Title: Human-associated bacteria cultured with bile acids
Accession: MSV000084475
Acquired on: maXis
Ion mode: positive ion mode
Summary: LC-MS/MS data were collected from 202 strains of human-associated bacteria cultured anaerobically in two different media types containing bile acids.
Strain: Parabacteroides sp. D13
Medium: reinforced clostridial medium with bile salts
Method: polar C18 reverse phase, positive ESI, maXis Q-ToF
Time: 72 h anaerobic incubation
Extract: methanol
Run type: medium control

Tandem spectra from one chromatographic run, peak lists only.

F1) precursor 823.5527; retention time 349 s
278.1136 ... 52; 413.2303 ... 62; 415.2753 ... 102; 416.2216 ... 58; 416.2729 ... 69; 431.2396 ... 335; 432.2524 ... 66; 437.1860 ... 106; 437.2596 ... 745; 438.2627 ... 100; 449.2511 ... 409; 450.2613 ... 118; 467.2627 ... 214; 618.3890 ... 131; 619.3957 ... 63; 627.3914 ... 285; 627.8860 ... 152; 628.4070 ... 59; 660.6012 ... 47; 789.2191 ... 49; 806.5358 ... 62; 823.5417 ... 999

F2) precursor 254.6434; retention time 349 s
83.0682 ... 141; 91.0334 ... 124; 93.0513 ... 141; 95.0672 ... 322; 105.0507 ... 217; 107.0678 ... 249; 109.0838 ... 207; 110.9601 ... 172; 130.0292 ... 145; 137.0417 ... 179; 143.0379 ... 138; 147.1044 ... 145; 149.1182 ... 128; 152.0512 ... 126; 171.0195 ... 140; 184.0792 ... 247; 185.0477 ... 153; 207.1065 ... 370; 216.1147 ... 204; 225.1185 ... 999; 234.1257 ... 230; 253.1008 ... 185

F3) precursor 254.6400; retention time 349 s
79.0324 ... 146; 81.0484 ... 333; 91.0340 ... 130; 93.0516 ... 153; 95.0682 ... 139; 107.0676 ... 302; 130.0333 ... 124; 152.0555 ... 126; 158.0647 ... 111; 171.0717 ... 184; 175.0164 ... 113; 177.0758 ... 116; 179.0756 ... 139; 184.0797 ... 169; 191.0902 ... 128; 197.0886 ... 151; 198.1044 ... 160; 203.0512 ... 131; 207.1080 ... 144; 225.1221 ... 999; 234.1230 ... 153; 239.0862 ... 178

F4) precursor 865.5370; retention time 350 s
80.9263 ... 156; 82.9247 ... 140; 157.0617 ... 65; 204.0808 ... 50; 228.1306 ... 64; 310.9218 ... 48; 391.1902 ... 47; 437.2600 ... 248; 438.2645 ... 86; 473.2376 ... 999; 474.2245 ... 64; 474.2707 ... 58; 475.2335 ... 223; 488.2308 ... 56; 501.2509 ... 65; 545.8321 ... 56; 547.2606 ... 51; 573.2424 ... 103; 603.2165 ... 56; 741.1387 ... 53; 760.6472 ... 53; 795.4374 ... 48

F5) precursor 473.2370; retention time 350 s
80.9275 ... 630; 90.9625 ... 92; 120.0796 ... 79; 140.0526 ... 171; 167.0673 ... 94; 250.1632 ... 183; 293.0070 ... 84; 365.1959 ... 88; 395.2204 ... 194; 396.2307 ... 73; 413.2279 ... 416; 415.2356 ... 71; 415.2820 ... 999; 416.2814 ... 183; 422.2392 ... 135; 431.2410 ... 508; 433.2389 ... 100; 433.2786 ... 186; 437.2619 ... 630; 438.2661 ... 86; 449.2538 ... 332; 467.2539 ... 153

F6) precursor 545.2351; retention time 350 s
109.0825 ... 168; 119.0665 ... 100; 146.9616 ... 113; 155.0662 ... 371; 357.2714 ... 130; 429.1945 ... 95; 437.2662 ... 120; 438.2577 ... 95; 450.2591 ... 105; 467.2616 ... 133; 471.2432 ... 359; 472.2327 ... 133; 481.2333 ... 105; 483.2497 ... 88; 484.2276 ... 85; 489.2288 ... 85; 499.2280 ... 999; 500.2407 ... 228; 501.2301 ... 105; 507.2446 ... 85; 510.7776 ... 88; 517.2468 ... 399

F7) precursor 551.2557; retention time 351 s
89.0602 ... 55; 155.0677 ... 84; 158.9033 ... 59; 159.1067 ... 80; 161.0040 ... 65; 162.8953 ... 48; 232.9023 ... 43; 242.1110 ... 59; 249.1232 ... 50; 282.8807 ... 46; 288.9131 ... 57; 341.0352 ... 48; 398.1693 ... 44; 415.2754 ... 60; 416.2929 ... 47; 437.2607 ... 999; 438.2628 ... 335; 449.2632 ... 50; 467.2053 ... 61; 486.7137 ... 46; 489.2071 ... 56; 505.2452 ... 104

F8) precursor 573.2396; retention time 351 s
90.9643 ... 96; 120.9697 ... 48; 170.0128 ... 60; 215.0607 ... 62; 354.0671 ... 48; 386.2774 ... 46; 416.2691 ... 52; 417.2826 ... 54; 419.2502 ... 50; 431.2482 ... 107; 437.2596 ... 999; 438.2661 ... 434; 439.2189 ... 50; 439.2674 ... 93; 473.2163 ... 48; 491.1775 ... 58; 494.7610 ... 70; 505.2520 ... 196; 506.2593 ... 117; 514.1771 ... 68; 547.1958 ... 46; 557.3204 ... 53

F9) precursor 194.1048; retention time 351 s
79.0352 ... 97; 98.9544 ... 72; 107.0107 ... 32; 107.0327 ... 338; 134.0455 ... 40; 135.0283 ... 999; 136.0305 ... 105; 149.0961 ... 59; 157.8781 ... 65; 194.1059 ... 149

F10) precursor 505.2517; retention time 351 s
107.9478 ... 64; 110.0405 ... 80; 138.9922 ... 82; 300.8109 ... 78; 332.1754 ... 121; 335.1862 ... 172; 365.1467 ... 82; 395.2141 ... 105; 397.2554 ... 92; 398.2391 ... 76; 407.2341 ... 80; 412.2102 ... 105; 413.2415 ... 85; 419.0826 ... 94; 429.4134 ... 110; 431.2453 ... 268; 437.2617 ... 999; 438.2622 ... 321; 449.2577 ... 119; 455.2627 ... 71; 463.2545 ... 76; 467.2844 ... 165

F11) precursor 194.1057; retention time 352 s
79.0339 ... 74; 81.0503 ... 69; 84.9174 ... 53; 84.9416 ... 42; 98.9681 ... 48; 104.0073 ... 115; 107.0324 ... 552; 121.0577 ... 74; 127.8304 ... 103; 135.0282 ... 999; 135.1020 ... 160; 136.0295 ... 53; 149.1140 ... 58; 153.0278 ... 51; 194.1024 ... 178

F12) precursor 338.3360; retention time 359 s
81.0490 ... 841; 83.0659 ... 857; 93.0500 ... 221; 95.0661 ... 931; 97.0446 ... 318; 97.0815 ... 999; 100.0577 ... 368; 107.0665 ... 365; 109.0849 ... 174; 111.0624 ... 289; 111.1007 ... 507; 114.0754 ... 178; 121.0834 ... 241; 123.0986 ... 248; 125.0795 ... 223; 125.1163 ... 216; 135.1012 ... 496; 136.1054 ... 180; 139.0996 ... 201; 149.1194 ... 480; 321.3077 ... 253; 338.3322 ... 498

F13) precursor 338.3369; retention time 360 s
79.0342 ... 274; 81.0498 ... 306; 83.0654 ... 999; 84.0686 ... 154; 85.0823 ... 156; 93.0510 ... 257; 94.0562 ... 159; 95.0657 ... 422; 97.0829 ... 574; 100.0556 ... 521; 107.0675 ... 296; 109.0840 ... 274; 111.0634 ... 347; 111.1006 ... 375; 114.0727 ... 345; 121.0839 ... 172; 135.1013 ... 572; 139.0945 ... 245; 149.1204 ... 189; 153.1176 ... 182; 321.3055 ... 176; 338.3359 ... 251

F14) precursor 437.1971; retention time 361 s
103.0193 ... 74; 128.9385 ... 136; 196.1553 ... 43; 230.8929 ... 52; 231.1957 ... 60; 276.8637 ... 66; 305.1311 ... 99; 373.2077 ... 62; 377.2241 ... 64; 405.2638 ... 52; 432.0666 ... 80; 435.2850 ... 70; 437.1916 ... 999

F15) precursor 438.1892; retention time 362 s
128.9367 ... 236; 162.9328 ... 211; 164.9052 ... 205; 177.8940 ... 242; 183.1391 ... 261; 184.0121 ... 267; 184.9102 ... 149; 209.0677 ... 254; 224.0065 ... 316; 232.9003 ... 130; 252.1120 ... 273; 303.1115 ... 236; 304.9001 ... 130; 386.3051 ... 205; 397.7953 ... 180; 408.8168 ... 192; 410.2677 ... 211; 425.1836 ... 211; 438.1913 ... 999

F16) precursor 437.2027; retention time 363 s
101.9083 ... 730; 128.9370 ... 480; 136.9014 ... 576; 159.0631 ... 884; 164.0676 ... 711; 166.0487 ... 941; 174.9563 ... 634; 176.9578 ... 826; 183.7794 ... 461; 220.9239 ... 538; 248.9075 ... 807; 251.1018 ... 692; 286.0680 ... 768; 300.8961 ... 615; 303.0025 ... 884; 320.7955 ... 653; 337.1866 ... 749; 385.3105 ... 999; 398.2902 ... 480; 432.2670 ... 672

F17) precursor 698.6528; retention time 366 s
90.9631 ... 108; 132.9711 ... 117; 158.9504 ... 86; 185.1132 ... 177; 226.9362 ... 354; 251.9184 ... 91; 260.9182 ... 88; 288.9153 ... 151; 295.0808 ... 88; 330.1172 ... 146; 360.3146 ... 999; 361.2237 ... 88; 361.3211 ... 210; 376.8268 ... 108; 429.8999 ... 110; 430.8982 ... 86; 433.2798 ... 86; 492.0318 ... 88; 596.8340 ... 93; 620.2913 ... 141; 684.0601 ... 155; 695.3517 ... 96

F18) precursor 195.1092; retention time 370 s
79.0362 ... 85; 91.0351 ... 58; 100.0594 ... 71; 107.0313 ... 579; 108.0343 ... 156; 109.9020 ... 87; 111.0751 ... 77; 118.9485 ... 102; 135.0273 ... 999; 154.0575 ... 66

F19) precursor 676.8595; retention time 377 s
90.9582 ... 198; 128.9367 ... 148; 158.9477 ... 165; 179.0533 ... 90; 200.9399 ... 999; 201.9430 ... 92; 226.9406 ... 165; 238.9127 ... 111; 242.9346 ... 158; 268.9358 ... 163; 296.8864 ... 92; 302.9030 ... 94; 317.1862 ... 82; 341.0887 ... 82; 360.8866 ... 106; 438.8310 ... 120; 454.0243 ... 92; 473.3617 ... 104; 519.1755 ... 85; 632.9962 ... 85; 654.4375 ... 122; 674.3915 ... 104

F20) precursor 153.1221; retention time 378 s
80.0290 ... 64; 82.0455 ... 198; 83.0396 ... 80; 84.9390 ... 74; 85.0112 ... 82; 98.0635 ... 39; 116.0409 ... 87; 125.0884 ... 124; 128.0300 ... 69; 134.9250 ... 39; 153.1238 ... 999

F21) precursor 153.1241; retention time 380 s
80.0332 ... 63; 91.0360 ... 58; 99.0752 ... 71; 110.0406 ... 63; 111.0743 ... 55; 125.0513 ... 58; 137.0589 ... 113; 153.1228 ... 999

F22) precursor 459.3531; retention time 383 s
124.0575 ... 78; 128.9434 ... 86; 148.0480 ... 86; 184.8761 ... 147; 197.0673 ... 60; 212.2296 ... 67; 221.1787 ... 73; 241.0952 ... 65; 252.8603 ... 52; 252.9329 ... 80; 277.1483 ... 106; 280.8881 ... 54; 288.1950 ... 76; 389.1517 ... 63; 389.2772 ... 65; 399.2457 ... 67; 427.2630 ... 47; 457.1417 ... 47; 459.3532 ... 999

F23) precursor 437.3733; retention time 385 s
84.0591 ... 404; 91.0334 ... 527; 107.0677 ... 696; 135.0864 ... 449; 136.1041 ... 426; 143.8510 ... 236; 156.9446 ... 494; 159.1027 ... 932; 162.0618 ... 404; 163.1356 ... 415; 171.1037 ... 438; 175.1372 ... 561; 182.0446 ... 561; 184.8753 ... 999; 213.0457 ... 370; 226.2006 ... 348; 253.0921 ... 247; 258.9461 ... 516; 320.8561 ... 314; 375.3230 ... 584; 384.3217 ... 415

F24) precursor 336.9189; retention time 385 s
81.0508 ... 500; 83.0647 ... 846; 86.0404 ... 341; 95.0685 ... 195; 97.0459 ... 293; 97.0829 ... 999; 100.0586 ... 392; 107.0668 ... 222; 109.0848 ... 237; 111.0629 ... 266; 111.0982 ... 449; 114.0741 ... 323; 121.0837 ... 520; 125.0810 ... 231; 125.1155 ... 383; 128.0901 ... 291; 135.1003 ... 765; 139.0987 ... 249; 149.1186 ... 386; 153.1128 ... 287; 205.1807 ... 192; 321.3065 ... 514

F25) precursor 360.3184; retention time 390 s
79.0344 ... 87; 81.0503 ... 124; 90.9571 ... 999; 96.9913 ... 68; 97.0827 ... 89; 151.0449 ... 138; 151.0628 ... 80; 181.1080 ... 110; 185.1209 ... 94; 208.1320 ... 101; 226.9413 ... 188; 281.2361 ... 98; 284.1143 ... 98; 293.1263 ... 73; 301.1433 ... 75; 314.0117 ... 59; 358.3914 ... 70; 360.3192 ... 199

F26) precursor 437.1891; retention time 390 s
83.0410 ... 85; 105.0498 ... 94; 106.0471 ... 73; 123.0271 ... 80; 124.9356 ... 87; 173.0090 ... 82; 177.1554 ... 121; 184.8726 ... 82; 185.8835 ... 105; 240.2259 ... 105; 301.1641 ... 99; 303.1054 ... 71; 332.3268 ... 222; 361.1595 ... 62; 391.2240 ... 105; 402.3542 ... 78; 403.3283 ... 57; 419.1163 ... 101; 435.2242 ... 73; 435.3206 ... 69; 437.1909 ... 999

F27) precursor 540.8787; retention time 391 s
91.0365 ... 105; 139.0586 ... 78; 158.9491 ... 82; 158.9842 ... 75; 200.9397 ... 999; 204.0544 ... 109; 205.0687 ... 80; 224.8656 ... 88; 226.9395 ... 105; 256.2646 ... 100; 265.1807 ... 88; 283.2514 ... 67; 284.2852 ... 149; 285.2924 ... 115; 292.8392 ... 75; 293.1684 ... 67; 311.2941 ... 188; 311.8744 ... 90; 336.9141 ... 122; 337.0623 ... 69; 489.5541 ... 96; 539.2322 ... 111

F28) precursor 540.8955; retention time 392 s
90.9566 ... 119; 123.1007 ... 76; 162.0694 ... 80; 200.9394 ... 999; 203.0846 ... 78; 213.0085 ... 62; 218.9553 ... 99; 219.0110 ... 82; 223.0832 ... 64; 224.8740 ... 80; 226.9361 ... 70; 232.9119 ... 70; 256.2663 ... 107; 257.2564 ... 82; 263.1203 ... 58; 289.1661 ... 58; 291.1304 ... 72; 292.8650 ... 64; 310.9202 ... 105; 311.2852 ... 319; 429.2080 ... 74; 537.3253 ... 90

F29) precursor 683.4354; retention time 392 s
90.9612 ... 67; 134.9645 ... 70; 149.0063 ... 99; 197.0658 ... 55; 226.9347 ... 103; 284.0050 ... 61; 314.9528 ... 64; 332.9121 ... 70; 334.9262 ... 58; 341.0047 ... 70; 345.2264 ... 94; 352.8955 ... 63; 362.8361 ... 55; 375.2076 ... 64; 408.8981 ... 58; 411.0784 ... 117; 463.8947 ... 61; 482.7595 ... 66; 498.8382 ... 55; 525.8453 ... 69; 582.3058 ... 92; 683.4318 ... 999

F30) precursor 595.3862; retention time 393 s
86.0415 ... 124; 200.9361 ... 100; 203.0799 ... 95; 207.0477 ... 77; 226.9336 ... 90; 252.8682 ... 283; 252.9577 ... 90; 263.8930 ... 119; 267.1801 ... 90; 311.2882 ... 127; 322.1453 ... 77; 340.3446 ... 77; 350.2555 ... 90; 375.2147 ... 77; 386.1588 ... 77; 412.7644 ... 87; 433.3425 ... 85; 515.0372 ... 90; 547.2083 ... 108; 556.8056 ... 132; 592.4644 ... 137; 595.3812 ... 999
